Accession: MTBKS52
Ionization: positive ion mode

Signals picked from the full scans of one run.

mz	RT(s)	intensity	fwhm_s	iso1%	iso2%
413.886	43	1.4e2	3	-	-
151.038	43	1.2e2	5	-	-
643.872	43	7.8e1	3	-	-
255.947	43	7.6e1	4	-	-
100.029	44	4.3e1	3	-	-
694.689	46	1.2e2	3	-	-
510.791	46	1.1e2	3	-	-
612.724	46	7.6e1	3	-	-
762.675	46	7.5e1	2	-	-
848.640	46	4.5e1	4	-	-
512.790	46	4.4e1	3	-	-
1452.338	46	4.2e1	3	-	-
526.765	47	4.3e2	3	-	-
442.802	47	2.9e2	3	-	-
778.653	47	1.3e2	3	-	-
862.610	47	1.1e2	3	-	-
1016.556	47	5.8e1	3	-	-
1115.494	47	5.1e1	2	-	-
1534.322	47	4.4e1	3	-	-
274.878	47	3.6e2	4	-	-
716.625	47	1.6e2	2	-	-
626.704	47	1.5e2	2	-	-
190.916	47	1.4e2	3	-	-
444.801	47	1.3e2	3	-	-
294.853	47	1.3e2	4	-	-
628.699	47	1.0e2	2	-	-
868.571	47	9.8e1	3	-	-
948.571	47	9.7e1	3	-	-
946.567	47	9.3e1	3	-	-
696.688	47	9.3e1	3	-	-
382.768	47	8.8e1	2	-	-
952.530	47	8.3e1	3	-	-
1120.467	47	7.5e1	2	-	-
1190.449	47	5.1e1	2	-	-
1104.484	47	5.1e1	3	-	-
1076.491	47	4.6e1	4	-	-
290.849	48	2.9e3	3	-	-
206.883	48	1.7e3	2	-	-
122.925	48	9.7e2	4	-	-
292.851	48	9.5e2	3	-	-
